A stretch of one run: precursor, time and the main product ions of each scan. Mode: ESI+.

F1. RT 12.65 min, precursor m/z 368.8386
peaks = [(147.1476,21),(159.0465,17),(167.0219,10),(173.0317,13),(199.0844,19),(241.0971,10),(248.0841,21),(255.0235,13),(261.2719,18),(269.0968,15),(283.2632,23),(285.2771,10),(287.2704,12),(297.1827,18),(299.2703,11),(322.1794,19),(324.3380,100),(326.0173,23),(328.1486,24),(339.7411,12),(347.1763,35),(347.6849,10),(349.1688,41),(349.3138,12),(350.2719,16),(351.1936,36),(352.1649,21),(366.0532,12)]

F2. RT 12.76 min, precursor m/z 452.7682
peaks = [(172.1960,8),(310.3843,10),(312.3631,100),(313.3737,15),(406.3005,3),(407.2242,2),(411.1080,3),(415.2881,2),(433.2865,6),(434.4136,5),(434.9862,2),(435.2334,6)]

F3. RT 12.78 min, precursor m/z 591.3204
peaks = [(227.2468,10),(236.0432,15),(267.1790,7),(277.2300,6),(295.1526,15),(313.1865,33),(314.1183,6),(399.2283,11),(411.3611,100),(412.2964,15),(429.3786,16),(441.3126,10),(457.2719,5),(487.2257,63),(488.2888,18),(544.4260,10),(545.2539,25),(546.2498,5),(549.9815,8),(553.3665,69),(554.3521,29),(555.3003,8),(571.2302,8),(572.1469,7),(573.1879,19),(574.3622,14),(575.2446,7),(589.3439,81)]

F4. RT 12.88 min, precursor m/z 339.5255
peaks = [(113.0851,3),(121.1640,3),(135.1211,3),(149.1546,5),(153.1242,3),(157.1711,3),(163.1471,4),(167.1122,4),(171.1479,5),(181.1657,4),(185.2017,6),(191.1967,6),(195.1890,5),(199.1477,6),(209.1886,5),(213.2196,6),(223.2015,5),(227.1777,6),(237.2381,7),(241.2013,13),(251.2531,3),(255.1967,10),(269.1682,4),(283.2308,5),(303.3020,40),(304.2528,7),(321.3172,100),(322.3312,33)]

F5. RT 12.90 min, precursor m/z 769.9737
peaks = [(223.1141,18),(265.0500,16),(271.0743,14),(279.1014,26),(281.1122,19),(295.1842,37),(297.0781,34),(307.0175,34),(309.1154,100),(310.2394,13),(311.0958,49),(325.1366,71),(326.1240,27),(327.1586,21),(339.0909,15),(411.1926,36),(412.1393,35),(413.1434,18),(454.0310,14),(489.3402,14),(530.1467,13),(655.4306,27),(667.5221,14),(729.3969,12),(734.5325,13),(749.4467,22),(751.4574,15),(753.2744,14)]

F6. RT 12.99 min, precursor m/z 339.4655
peaks = [(111.1450,6),(112.9674,5),(139.1139,9),(151.1737,4),(167.2161,4),(169.1087,5),(171.1446,6),(181.1960,4),(185.1206,7),(199.1246,11),(217.2406,5),(226.1174,4),(227.1025,15),(237.1617,12),(241.2028,15),(251.1905,5),(255.1084,4),(263.2511,7),(269.2294,14),(275.1328,8),(279.1158,6),(302.9965,9),(303.3056,71),(304.3065,5),(320.9187,10),(321.2605,100),(322.2082,11),(323.2867,5)]

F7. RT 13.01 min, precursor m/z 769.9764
peaks = [(309.1928,18),(393.2230,18),(437.2279,33),(489.3191,23),(515.3918,24),(521.2990,44),(522.2840,16),(579.2715,19),(580.2648,20),(581.2661,37),(599.4448,22),(609.2237,100),(610.2009,30),(625.2177,74),(626.2651,22),(705.4066,58),(706.3669,34),(707.3999,20),(721.4381,65),(722.3611,37),(723.4158,17),(733.3659,22),(749.3892,15),(751.2518,17),(763.5206,26),(764.4469,28),(767.2715,17),(767.5107,34)]

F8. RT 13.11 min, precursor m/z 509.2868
peaks = [(181.0580,21),(195.0422,64),(197.0544,100),(251.1676,20),(254.2037,27),(271.3045,13),(281.1782,13),(319.0581,14),(363.1833,94),(397.3175,20),(407.2119,21),(409.1512,18),(411.0427,13),(418.3486,14),(447.3465,17),(462.0973,16),(463.2666,35),(464.2890,15),(465.1838,14),(467.2906,20),(471.2141,14),(475.2584,17),(485.5837,23),(491.3028,48),(492.3805,46),(493.3819,95),(494.1408,14),(507.3171,58)]

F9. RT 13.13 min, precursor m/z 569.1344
peaks = [(243.1684,10),(247.0085,12),(287.1274,100),(288.0882,8),(311.2151,14),(359.1150,9),(371.1619,21),(395.1714,11),(399.1561,21),(399.2837,8),(415.1566,8),(423.2258,11),(479.1774,18),(480.2368,10),(481.3003,9),(495.0569,10),(508.0745,9),(509.2198,18),(510.2594,8),(510.8657,8),(523.0873,10),(532.4733,10),(534.2955,10),(546.3357,10),(549.1040,15),(550.4673,11),(551.2991,30),(560.6642,14)]

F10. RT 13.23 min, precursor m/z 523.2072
peaks = [(177.1109,2),(209.0648,93),(210.0603,11),(211.0736,100),(212.0598,3),(265.1150,26),(266.1011,2),(267.0695,14),(313.2335,21),(314.3850,2),(365.2622,4),(403.2756,3),(423.2307,2),(442.0876,3),(442.4642,2),(448.2845,2),(463.2795,31),(464.3188,3),(479.1879,2),(503.3143,2),(503.6851,2),(504.1977,3),(521.2274,15)]

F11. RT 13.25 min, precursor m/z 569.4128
peaks = [(255.0589,39),(261.0846,22),(287.1843,89),(288.1603,23),(301.8036,21),(311.1971,27),(312.3204,23),(319.2123,33),(371.1799,74),(387.6895,28),(388.2631,36),(389.3343,20),(422.2809,40),(423.1945,23),(451.2449,32),(525.3228,27),(527.2760,33),(547.2902,24),(548.0532,33),(549.5094,52),(550.1874,34),(550.4701,62),(551.3082,100),(552.2789,35),(552.5392,24),(553.1081,36),(553.3749,34),(567.3326,35)]

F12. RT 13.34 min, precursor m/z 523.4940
peaks = [(209.1486,7),(211.0594,62),(212.0526,28),(228.0842,12),(241.1471,11),(243.0846,10),(248.9906,16),(267.0776,100),(268.1343,29),(283.0839,7),(313.3018,56),(327.1152,9),(365.4281,11),(366.8969,9),(378.1154,7),(389.0845,12),(411.1467,13),(423.4930,12),(425.1469,25),(464.2253,23),(476.2408,9),(478.2089,8),(481.0553,12),(505.2677,72),(506.4290,10),(507.0035,18),(507.2886,10),(508.2721,15)]

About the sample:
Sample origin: Fungi
MS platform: amaZon X
Preparation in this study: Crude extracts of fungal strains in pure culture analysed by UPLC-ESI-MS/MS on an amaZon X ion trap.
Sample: material: crude extract of pure fungal culture; setting: root endosphere isolate; method: UPLC-ESI-MS/MS, amaZon X
Dataset: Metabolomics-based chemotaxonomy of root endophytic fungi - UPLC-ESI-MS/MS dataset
